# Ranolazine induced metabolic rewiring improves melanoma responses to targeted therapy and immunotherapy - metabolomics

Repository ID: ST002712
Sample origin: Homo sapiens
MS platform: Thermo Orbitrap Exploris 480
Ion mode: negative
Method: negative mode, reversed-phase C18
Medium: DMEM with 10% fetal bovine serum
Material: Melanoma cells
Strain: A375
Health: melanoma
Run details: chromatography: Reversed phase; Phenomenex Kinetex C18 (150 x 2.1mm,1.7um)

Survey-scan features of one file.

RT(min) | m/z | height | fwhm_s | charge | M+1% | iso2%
1.98 | 483.273 | 1.0e5 | 2 | - | - | -
1.98 | 256.192 | 9.5e4 | 1 | - | - | -
1.98 | 270.207 | 9.3e4 | 2 | - | - | -
1.98 | 529.147 | 6.5e4 | 3 | - | - | -
1.98 | 377.273 | 5.9e4 | 2 | - | - | -
1.98 | 389.325 | 5.4e4 | 3 | - | - | -
1.98 | 391.270 | 5.3e4 | 2 | - | - | -
1.99 | 397.227 | 6.8e5 | 2 | 1 | 21 | -
1.99 | 421.226 | 3.3e5 | 2 | - | - | -
1.99 | 227.402 | 2.3e5 | 3 | - | - | -
1.99 | 410.162 | 1.9e5 | 2 | - | - | -
1.99 | 383.143 | 1.4e5 | 1 | - | - | -
1.99 | 362.237 | 1.2e5 | 1 | - | - | -
1.99 | 361.167 | 1.1e5 | 1 | - | - | -
1.99 | 421.299 | 8.5e4 | 4 | - | - | -
1.99 | 81.296 | 6.2e4 | 1 | - | - | -
1.99 | 601.323 | 5.3e5 | 2 | 1 | 37 | -
1.99 | 323.190 | 1.9e5 | 1 | - | - | -
1.99 | 433.208 | 1.8e5 | 3 | - | - | -
1.99 | 373.129 | 1.0e5 | 2 | - | - | -
1.99 | 159.939 | 1.0e5 | 6 | - | - | -
1.99 | 419.247 | 9.6e4 | 5 | - | - | -
1.99 | 425.110 | 8.7e4 | 1 | - | - | -
1.99 | 481.246 | 8.5e4 | 4 | - | - | -
1.99 | 369.220 | 8.1e4 | 1 | - | - | -
1.99 | 345.228 | 6.5e4 | 5 | - | - | -
1.99 | 375.309 | 6.1e4 | 3 | - | - | -
2.00 | 329.197 | 3.7e5 | 4 | 1 | 22 | -
2.00 | 509.288 | 3.3e5 | 1 | 1 | 18 | -
2.00 | 433.151 | 2.9e5 | 1 | - | - | -
2.00 | 255.160 | 2.4e5 | 2 | - | - | -
2.00 | 366.222 | 2.1e5 | 2 | - | - | -
2.00 | 134.895 | 1.6e5 | 2 | - | - | -
2.00 | 482.756 | 1.5e5 | 3 | - | - | -
2.00 | 152.035 | 1.3e5 | 1 | - | - | -
2.00 | 413.218 | 9.9e4 | 5 | - | - | -
2.00 | 373.223 | 9.7e4 | 6 | - | - | -
2.00 | 329.288 | 9.1e4 | 4 | - | - | -
2.00 | 404.292 | 8.9e4 | 4 | - | - | -
2.00 | 885.550 | 7.8e4 | 2 | - | - | -
2.00 | 525.201 | 7.6e4 | 2 | - | - | -
2.00 | 436.283 | 5.7e4 | 4 | - | - | -
2.00 | 533.406 | 1.6e5 | 3 | - | - | -
2.00 | 405.304 | 1.4e5 | 2 | - | - | -
2.00 | 118.927 | 1.4e5 | 5 | - | - | -
2.01 | 215.165 | 6.5e5 | 2 | - | - | -
2.01 | 683.326 | 4.8e5 | 1 | - | - | -
2.01 | 441.253 | 4.1e5 | 1 | - | - | -
2.01 | 145.051 | 2.3e5 | 1 | - | - | -
2.01 | 418.174 | 7.2e5 | 2 | - | - | -
2.01 | 571.291 | 6.3e5 | 2 | - | - | -
2.01 | 641.406 | 6.3e5 | 2 | - | - | -
2.01 | 367.216 | 3.8e5 | 3 | - | - | -
2.01 | 177.092 | 3.5e5 | 2 | - | - | -
2.01 | 219.088 | 2.1e5 | 3 | - | - | -
2.01 | 421.148 | 5.2e5 | 15 | - | - | -
2.01 | 299.186 | 4.5e5 | 2 | - | - | -
2.01 | 285.083 | 3.7e5 | 2 | - | - | -
2.01 | 421.262 | 3.7e5 | 2 | - | - | -
2.01 | 729.386 | 3.7e5 | 1 | - | - | -
2.01 | 309.171 | 3.7e5 | 1 | - | - | -
2.01 | 329.234 | 3.4e5 | 3 | - | - | -
2.01 | 327.266 | 3.3e5 | 2 | - | - | -
2.01 | 366.163 | 3.2e5 | 3 | - | - | -
2.01 | 389.237 | 2.9e5 | 3 | - | - | -
2.01 | 327.218 | 2.9e5 | 2 | - | - | -
2.01 | 412.172 | 2.7e5 | 3 | - | - | -
2.01 | 325.202 | 2.6e5 | 3 | - | - | -
2.01 | 173.045 | 2.3e5 | 3 | - | - | -
2.01 | 101.036 | 2.1e5 | 1 | - | - | -
2.01 | 113.061 | 1.8e5 | 3 | - | - | -
2.02 | 407.284 | 4.1e5 | 3 | - | - | -
2.02 | 371.138 | 4.0e5 | 3 | - | - | -
2.02 | 353.216 | 3.8e5 | 3 | - | - | -
2.02 | 443.196 | 3.3e5 | 11 | - | - | -
2.02 | 455.268 | 3.2e5 | 2 | - | - | -
2.02 | 305.082 | 3.1e5 | 2 | - | - | -
2.02 | 145.963 | 3.0e5 | 9 | - | - | -
2.02 | 155.002 | 1.8e5 | 11 | - | - | -
2.02 | 524.299 | 6.0e5 | 2 | - | - | -
2.02 | 401.144 | 3.6e5 | 2 | - | - | -
2.02 | 371.226 | 3.1e5 | 2 | - | - | -
2.02 | 269.212 | 2.4e5 | 2 | - | - | -
2.03 | 642.410 | 2.6e5 | 2 | - | - | -
2.03 | 903.464 | 4.8e5 | 1 | - | - | -
2.03 | 445.296 | 1.8e5 | 1 | - | - | -
2.03 | 343.231 | 1.7e5 | 12 | - | - | -
2.04 | 117.929 | 6.2e5 | 12 | - | - | -
2.04 | 425.258 | 5.2e5 | 1 | - | - | -
2.04 | 390.268 | 5.1e5 | 1 | - | - | -
2.04 | 357.123 | 4.0e5 | 11 | - | - | -
2.04 | 285.171 | 2.9e5 | 4 | - | - | -
2.04 | 311.117 | 2.7e5 | 5 | - | - | -
2.04 | 102.957 | 2.7e5 | 13 | - | - | -
2.04 | 443.224 | 2.4e5 | 1 | - | - | -
2.04 | 470.243 | 2.0e5 | 2 | - | - | -
2.04 | 157.087 | 1.9e5 | 6 | - | - | -
2.04 | 351.221 | 2.9e5 | 1 | - | - | -
2.04 | 482.756 | 2.7e5 | 4 | - | - | -
2.04 | 456.263 | 2.0e5 | 2 | - | - | -
2.04 | 74.025 | 1.5e5 | 5 | - | - | -
2.05 | 357.134 | 5.8e5 | 2 | - | - | -
2.05 | 284.268 | 2.9e5 | 26 | - | - | -
2.05 | 129.976 | 2.0e5 | 4 | - | - | -
2.05 | 166.051 | 9.6e4 | 2 | - | - | -
2.05 | 345.155 | 6.9e4 | 7 | - | - | -
2.05 | 489.278 | 3.9e5 | 2 | 1 | 27 | -
2.05 | 395.247 | 3.0e5 | 1 | - | - | -
2.05 | 501.111 | 1.1e5 | 9 | - | - | -
2.05 | 315.181 | 9.4e4 | 4 | - | - | -
2.05 | 359.207 | 9.1e4 | 2 | - | - | -
2.05 | 345.192 | 8.7e4 | 2 | - | - | -
2.05 | 384.176 | 8.1e4 | 2 | - | - | -
2.05 | 126.965 | 8.1e4 | 8 | - | - | -
2.05 | 243.160 | 7.9e4 | 2 | - | - | -
2.05 | 497.168 | 7.2e4 | 8 | - | - | -
2.05 | 457.748 | 5.8e4 | 2 | - | - | -
2.06 | 401.302 | 3.4e5 | 2 | 1 | 23 | -
2.06 | 387.287 | 2.5e5 | 1 | - | - | -
2.06 | 461.249 | 7.7e4 | 2 | - | - | -
2.06 | 403.234 | 7.1e4 | 3 | - | - | -
2.06 | 262.976 | 6.9e4 | 1 | - | - | -
2.06 | 327.181 | 6.8e4 | 3 | - | - | -
2.06 | 215.051 | 7.0e5 | 2 | 1 | 18 | -
2.06 | 439.273 | 1.4e5 | 1 | - | - | -
2.06 | 736.892 | 1.3e5 | 2 | 2 | 100 | -
2.06 | 211.127 | 1.3e5 | 3 | - | - | -
2.06 | 365.088 | 1.2e5 | 2 | - | - | -
2.06 | 757.915 | 1.0e5 | 3 | 1 | 60 | -
2.06 | 901.581 | 7.4e4 | 4 | - | - | -
2.06 | 301.166 | 7.1e4 | 3 | - | - | -
2.06 | 269.249 | 5.8e4 | 1 | - | - | -
2.06 | 463.265 | 1.6e5 | 2 | - | - | -
2.06 | 571.312 | 1.6e5 | 2 | - | - | -
2.06 | 917.479 | 1.4e5 | 1 | 2 | 72 | -
2.06 | 945.004 | 9.5e4 | 2 | 2 | 94 | -
2.06 | 155.108 | 9.4e4 | 5 | - | - | -
2.06 | 469.245 | 9.3e4 | 5 | - | - | -
2.06 | 421.244 | 6.7e4 | 2 | - | - | -
2.06 | 413.218 | 5.7e4 | 4 | - | - | -
2.07 | 106.041 | 6.7e5 | 2 | - | - | -
2.07 | 482.255 | 4.9e5 | 4 | - | - | -
2.07 | 375.239 | 2.0e5 | 3 | - | - | -
2.07 | 429.080 | 1.6e5 | 1 | - | - | -
2.07 | 411.239 | 1.0e5 | 1 | - | - | -
2.07 | 728.895 | 9.0e4 | 3 | 2 | 115 | -
2.07 | 195.139 | 8.7e4 | 2 | - | - | -
2.07 | 960.523 | 8.0e4 | 4 | - | - | -
2.07 | 99.020 | 7.2e4 | 2 | - | - | -
2.07 | 97.041 | 6.8e4 | 6 | - | - | -
2.07 | 329.160 | 5.3e4 | 3 | - | - | -
2.07 | 229.181 | 3.1e5 | 2 | - | - | -
2.07 | 291.160 | 1.7e5 | 2 | - | - | -
2.07 | 289.087 | 1.2e5 | 1 | - | - | -
2.07 | 456.239 | 6.4e4 | 3 | - | - | -
2.07 | 99.009 | 5.2e4 | 2 | - | - | -
2.08 | 958.517 | 5.1e5 | 4 | 2 | 99 | -
2.08 | 957.510 | 2.3e5 | 3 | - | - | -
2.08 | 481.247 | 2.0e5 | 4 | 2 | 57 | -
2.08 | 448.167 | 1.5e5 | 5 | - | - | -
2.08 | 349.242 | 1.1e5 | 1 | - | - | -
2.08 | 229.145 | 1.1e5 | 7 | - | - | -
2.08 | 281.176 | 1.1e5 | 2 | - | - | -
2.08 | 315.218 | 1.1e5 | 3 | - | - | -
2.08 | 468.238 | 1.0e5 | 4 | - | - | -
2.08 | 409.262 | 8.6e4 | 6 | - | - | -
2.08 | 132.868 | 8.6e4 | 2 | - | - | -
2.08 | 566.346 | 8.6e4 | 4 | - | - | -
2.08 | 193.087 | 8.5e4 | 2 | - | - | -
2.08 | 405.249 | 8.1e4 | 7 | - | - | -
2.08 | 391.234 | 6.5e4 | 5 | - | - | -
2.08 | 241.108 | 6.5e4 | 2 | - | - | -
2.08 | 93.824 | 5.6e4 | 4 | - | - | -
2.08 | 358.250 | 5.3e4 | 2 | - | - | -
2.08 | 449.249 | 2.2e5 | 2 | 2 | 53 | -
2.08 | 960.023 | 1.3e5 | 5 | - | - | -
2.08 | 431.135 | 1.1e5 | 1 | - | - | -
2.08 | 214.153 | 9.4e4 | 2 | - | - | -
2.08 | 225.150 | 7.7e4 | 5 | - | - | -
2.09 | 375.258 | 2.1e5 | 16 | - | - | -
2.09 | 114.020 | 8.5e4 | 5 | - | - | -
2.09 | 226.181 | 7.2e4 | 1 | - | - | -
2.09 | 951.510 | 5.7e4 | 3 | 2 | 180 | -
2.09 | 240.059 | 4.0e5 | 2 | - | - | -
2.09 | 959.521 | 3.3e5 | 4 | - | - | -
2.09 | 473.403 | 1.9e5 | 2 | - | - | -
2.09 | 445.186 | 1.8e5 | 1 | - | - | -
2.09 | 445.151 | 1.7e5 | 2 | - | - | -
2.09 | 93.001 | 1.5e5 | 12 | - | - | -
2.09 | 237.150 | 1.2e5 | 2 | - | - | -
2.09 | 459.166 | 1.1e5 | 1 | - | - | -
2.09 | 431.170 | 1.1e5 | 1 | - | - | -
2.09 | 224.028 | 1.0e5 | 1 | - | - | -
2.09 | 225.025 | 9.3e4 | 1 | - | - | -
2.09 | 760.513 | 6.6e4 | 5 | - | - | -
2.09 | 225.111 | 5.4e4 | 1 | - | - | -
2.10 | 271.192 | 6.2e5 | 2 | 1 | 18 | -
2.10 | 554.346 | 6.0e5 | 4 | 1 | 29 | -
2.10 | 585.328 | 5.3e5 | 1 | 1 | 29 | -
2.10 | 540.331 | 3.8e5 | 3 | 1 | 32 | -
2.10 | 462.257 | 2.6e5 | 3 | 2 | 31 | -
2.10 | 806.498 | 1.9e5 | 8 | 1 | 71 | -
2.10 | 95.952 | 1.9e5 | 6 | - | - | -
2.10 | 361.223 | 1.8e5 | 4 | - | - | -
2.10 | 931.553 | 1.1e5 | 6 | - | - | -
2.10 | 463.289 | 9.1e4 | 2 | - | - | -
2.10 | 97.328 | 8.9e4 | 5 | - | - | -
2.10 | 96.064 | 8.5e4 | 6 | - | - | -
2.10 | 407.041 | 8.4e4 | 1 | - | - | -
2.10 | 503.108 | 6.0e4 | 1 | - | - | -
2.10 | 461.239 | 5.6e4 | 4 | - | - | -
2.10 | 277.145 | 1.6e5 | 2 | - | - | -
2.10 | 435.242 | 9.2e4 | 8 | - | - | -
2.10 | 113.024 | 8.7e4 | 4 | - | - | -
2.10 | 359.120 | 6.6e4 | 4 | - | - | -
2.10 | 343.249 | 5.7e4 | 2 | - | - | -
2.10 | 877.491 | 5.7e4 | 2 | - | - | -
2.10 | 756.482 | 5.4e4 | 4 | - | - | -
2.10 | 131.035 | 5.4e4 | 2 | - | - | -
2.10 | 357.228 | 2.5e5 | 3 | - | - | -
2.10 | 163.077 | 1.2e5 | 1 | - | - | -
2.10 | 347.094 | 9.9e4 | 7 | - | - | -
2.10 | 175.080 | 8.4e4 | 6 | - | - | -
2.10 | 530.302 | 7.9e4 | 2 | - | - | -
2.10 | 548.297 | 7.6e4 | 3 | - | - | -
2.10 | 775.549 | 6.2e4 | 2 | - | - | -
2.10 | 645.450 | 6.1e4 | 5 | - | - | -
2.11 | 106.041 | 4.5e5 | 2 | - | - | -
2.11 | 720.897 | 3.7e5 | 2 | 2 | 95 | -
2.11 | 283.192 | 3.5e5 | 2 | - | - | -
2.11 | 359.244 | 9.5e4 | 4 | - | - | -
2.11 | 656.389 | 9.0e4 | 9 | - | - | -
2.11 | 95.025 | 8.0e4 | 5 | - | - | -
2.11 | 446.242 | 7.5e4 | 2 | - | - | -
2.11 | 945.568 | 7.5e4 | 6 | - | - | -
2.11 | 932.557 | 5.9e4 | 5 | - | - | -
2.11 | 452.232 | 1.0e5 | 6 | - | - | -
2.11 | 397.108 | 1.0e5 | 1 | - | - | -
2.11 | 470.286 | 7.7e4 | 4 | - | - | -
2.11 | 721.417 | 6.9e4 | 3 | - | - | -
2.11 | 331.213 | 6.3e4 | 2 | - | - | -
2.11 | 482.315 | 5.4e4 | 2 | - | - | -
2.12 | 377.273 | 1.3e5 | 5 | - | - | -
2.12 | 706.898 | 9.0e4 | 3 | - | - | -
2.12 | 557.333 | 7.2e4 | 1 | - | - | -
2.13 | 425.277 | 5.6e4 | 5 | - | - | -
2.13 | 405.268 | 3.2e5 | 9 | - | - | -
2.13 | 459.260 | 3.1e5 | 2 | - | - | -
2.13 | 195.139 | 3.0e5 | 1 | - | - | -
2.13 | 341.233 | 2.4e5 | 2 | - | - | -
2.13 | 287.223 | 2.1e5 | 3 | - | - | -
2.13 | 419.283 | 2.0e5 | 12 | - | - | -
2.13 | 390.277 | 1.8e5 | 5 | - | - | -
2.13 | 655.385 | 1.6e5 | 7 | - | - | -
2.13 | 641.370 | 1.6e5 | 4 | - | - | -
2.13 | 533.292 | 1.4e5 | 1 | - | - | -
2.13 | 773.534 | 1.1e5 | 7 | - | - | -
2.13 | 287.186 | 9.7e4 | 2 | - | - | -
2.13 | 837.549 | 9.4e4 | 3 | - | - | -
2.13 | 93.824 | 8.0e4 | 3 | - | - | -
2.13 | 331.249 | 7.6e4 | 6 | - | - | -
2.13 | 257.139 | 7.5e4 | 6 | - | - | -
2.13 | 462.326 | 7.4e4 | 1 | - | - | -
2.13 | 921.525 | 7.4e4 | 4 | - | - | -
2.13 | 165.019 | 6.6e4 | 2 | - | - | -
2.13 | 269.249 | 5.4e4 | 2 | - | - | -
2.14 | 243.197 | 6.9e5 | 2 | 1 | 15 | -
2.14 | 357.247 | 3.7e5 | 16 | - | - | -
2.14 | 832.514 | 2.6e5 | 9 | - | - | -
2.14 | 498.262 | 2.1e5 | 2 | - | - | -
2.14 | 313.202 | 1.7e5 | 3 | - | - | -
2.14 | 243.160 | 1.3e5 | 1 | - | - | -
2.14 | 419.247 | 1.2e5 | 2 | - | - | -
2.14 | 213.186 | 1.1e5 | 15 | - | - | -
2.14 | 472.347 | 9.8e4 | 1 | - | - | -
2.14 | 207.139 | 8.7e4 | 2 | - | - | -
2.14 | 422.150 | 8.6e4 | 2 | - | - | -
2.14 | 720.916 | 7.8e4 | 7 | - | - | -
2.14 | 84.028 | 7.4e4 | 3 | - | - | -
2.14 | 417.231 | 7.1e4 | 4 | - | - | -
2.14 | 313.165 | 6.6e4 | 3 | - | - | -
2.14 | 401.273 | 6.0e4 | 3 | - | - | -
2.14 | 849.550 | 5.9e4 | 5 | - | - | -
2.14 | 173.082 | 5.4e4 | 3 | - | - | -
2.14 | 219.103 | 2.9e5 | 1 | - | - | -
2.14 | 428.313 | 2.2e5 | 1 | - | - | -
2.14 | 297.207 | 1.2e5 | 2 | - | - | -
2.14 | 758.417 | 1.1e5 | 8 | - | - | -
2.14 | 382.307 | 1.1e5 | 1 | - | - | -
2.15 | 191.108 | 1.0e5 | 5 | - | - | -
2.15 | 422.258 | 9.3e4 | 9 | - | - | -
2.15 | 315.218 | 9.1e4 | 2 | - | - | -
2.15 | 472.267 | 6.9e4 | 3 | - | - | -
2.15 | 435.121 | 4.4e5 | 1 | 1 | 21 | 32
2.15 | 473.218 | 3.5e5 | 2 | 1 | 38 | -
2.15 | 421.106 | 2.8e5 | 1 | - | - | -
2.15 | 375.239 | 2.0e5 | 3 | - | - | -
2.15 | 361.223 | 1.5e5 | 2 | - | - | -
2.15 | 557.461 | 9.4e4 | 1 | - | - | -
2.15 | 423.103 | 8.9e4 | 1 | - | - | -
2.15 | 351.217 | 8.6e4 | 11 | - | - | -
2.15 | 299.259 | 8.2e4 | 11 | - | - | -
2.15 | 385.171 | 8.0e4 | 3 | - | - | -
2.15 | 775.550 | 6.3e4 | 1 | - | - | -
2.15 | 459.203 | 1.9e5 | 2 | - | - | -
2.15 | 169.123 | 1.3e5 | 2 | - | - | -
2.15 | 757.915 | 9.6e4 | 3 | - | - | -
2.15 | 249.150 | 8.5e4 | 1 | - | - | -
2.15 | 387.239 | 7.5e4 | 4 | - | - | -
2.15 | 95.025 | 5.9e4 | 2 | - | - | -
2.16 | 705.892 | 1.1e5 | 2 | 2 | 125 | -
2.16 | 377.255 | 9.6e4 | 2 | - | - | -
2.16 | 820.514 | 6.9e4 | 5 | - | - | -
2.16 | 78.919 | 6.1e4 | 3 | - | - | -
2.16 | 285.207 | 6.4e5 | 2 | 1 | 15 | -
2.16 | 355.249 | 8.8e4 | 4 | - | - | -
2.16 | 387.294 | 7.8e4 | 11 | - | - | -
2.16 | 116.972 | 6.8e4 | 3 | - | - | -
2.16 | 373.223 | 6.0e4 | 2 | - | - | -
2.17 | 222.077 | 3.6e5 | 1 | - | - | -
2.17 | 449.276 | 9.5e4 | 2 | - | - | -
2.17 | 433.263 | 6.3e4 | 4 | - | - | -
2.17 | 331.140 | 5.3e4 | 2 | - | - | -
2.17 | 463.328 | 6.6e5 | 1 | - | - | -
2.17 | 403.252 | 5.4e5 | 12 | 1 | 19 | -
2.17 | 307.078 | 5.4e5 | 2 | 1 | 24 | -
2.17 | 289.087 | 3.7e5 | 2 | - | - | -
2.17 | 367.161 | 3.1e5 | 12 | - | - | -
2.17 | 378.294 | 3.0e5 | 15 | - | - | -
2.17 | 225.111 | 2.7e5 | 1 | - | - | -
2.17 | 239.126 | 2.2e5 | 1 | - | - | -
2.17 | 408.268 | 2.0e5 | 4 | - | - | -
2.17 | 565.396 | 1.9e5 | 1 | - | - | -
2.17 | 435.278 | 1.9e5 | 9 | - | - | -
2.17 | 377.201 | 1.6e5 | 1 | - | - | -
2.17 | 631.516 | 1.3e5 | 1 | - | - | -
2.17 | 782.498 | 1.2e5 | 13 | - | - | -
2.17 | 733.485 | 1.1e5 | 5 | - | - | -
2.17 | 373.260 | 9.5e4 | 2 | - | - | -
2.17 | 319.177 | 8.9e4 | 7 | - | - | -
2.17 | 358.250 | 8.3e4 | 9 | - | - | -
2.17 | 351.188 | 7.9e4 | 2 | - | - | -
2.17 | 174.887 | 7.9e4 | 8 | - | - | -
2.17 | 267.197 | 7.7e4 | 2 | - | - | -
2.17 | 642.373 | 7.7e4 | 2 | - | - | -
2.17 | 387.275 | 7.4e4 | 5 | - | - | -
2.17 | 515.265 | 6.8e4 | 1 | - | - | -
2.18 | 606.001 | 4.2e5 | 2 | 1 | 38 | 36
2.18 | 447.172 | 2.4e5 | 13 | - | - | -
2.18 | 253.181 | 1.7e5 | 3 | - | - | -
2.18 | 585.492 | 1.1e5 | 1 | - | - | -
2.18 | 503.163 | 9.4e4 | 5 | - | - | -
2.18 | 273.134 | 7.4e4 | 5 | - | - | -
2.18 | 384.176 | 7.2e4 | 6 | - | - | -
2.18 | 301.238 | 9.9e4 | 5 | - | - | -
2.18 | 393.313 | 5.1e4 | 2 | - | - | -
2.19 | 311.223 | 3.5e5 | 5 | - | - | -
2.19 | 277.181 | 1.7e5 | 1 | - | - | -
2.19 | 97.328 | 1.5e5 | 4 | - | - | -
2.19 | 390.295 | 1.3e5 | 17 | - | - | -
2.19 | 347.262 | 7.0e4 | 3 | - | - | -
2.19 | 507.191 | 5.4e4 | 2 | - | - | -
2.19 | 85.029 | 6.2e4 | 7 | - | - | -
2.19 | 121.944 | 6.1e4 | 2 | - | - | -
2.20 | 339.236 | 4.9e5 | 15 | - | - | -
2.20 | 327.218 | 4.6e5 | 2 | 1 | 21 | -
2.20 | 755.448 | 1.0e5 | 3 | - | - | -
2.20 | 342.173 | 9.3e4 | 4 | - | - | -
2.20 | 427.201 | 8.9e4 | 9 | - | - | -
2.20 | 395.239 | 7.8e4 | 9 | - | - | -
2.20 | 242.176 | 6.8e4 | 2 | - | - | -
2.20 | 548.239 | 6.5e4 | 5 | - | - | -
2.20 | 343.177 | 5.5e4 | 5 | - | - | -
2.20 | 389.292 | 7.4e5 | 12 | - | - | -
2.20 | 352.202 | 5.8e5 | 14 | - | - | -
2.20 | 65.015 | 4.5e5 | 1 | - | - | -
2.20 | 131.036 | 3.2e5 | 1 | - | - | -
2.20 | 521.182 | 3.1e5 | 1 | 1 | 50 | -
2.20 | 421.299 | 2.9e5 | 13 | - | - | -
2.20 | 472.882 | 2.2e5 | 1 | - | - | -
2.20 | 157.051 | 2.2e5 | 1 | - | - | -
2.20 | 159.067 | 1.8e5 | 2 | - | - | -
2.20 | 474.362 | 1.7e5 | 2 | - | - | -
2.20 | 171.067 | 1.7e5 | 2 | - | - | -
2.20 | 99.020 | 1.4e5 | 2 | - | - | -
2.20 | 287.071 | 1.3e5 | 2 | - | - | -
2.20 | 137.892 | 1.2e5 | 5 | - | - | -
2.20 | 309.207 | 1.0e5 | 7 | - | - | -
2.20 | 119.035 | 9.5e4 | 12 | - | - | -
2.20 | 431.177 | 7.6e4 | 6 | - | - | -
2.20 | 308.198 | 7.1e4 | 9 | - | - | -
2.20 | 317.161 | 6.3e4 | 2 | - | - | -
2.20 | 428.874 | 7.1e5 | 1 | - | - | -
2.20 | 430.871 | 6.6e5 | 1 | - | - | -
2.20 | 391.270 | 6.5e5 | 2 | 1 | 27 | -
2.20 | 241.181 | 5.2e5 | 6 | 1 | 21 | -
2.20 | 451.292 | 4.3e5 | 13 | - | - | -
2.20 | 569.333 | 4.0e5 | 1 | 1 | 35 | -
2.20 | 474.879 | 3.9e5 | 2 | - | - | -
2.20 | 257.212 | 3.5e5 | 2 | - | - | -
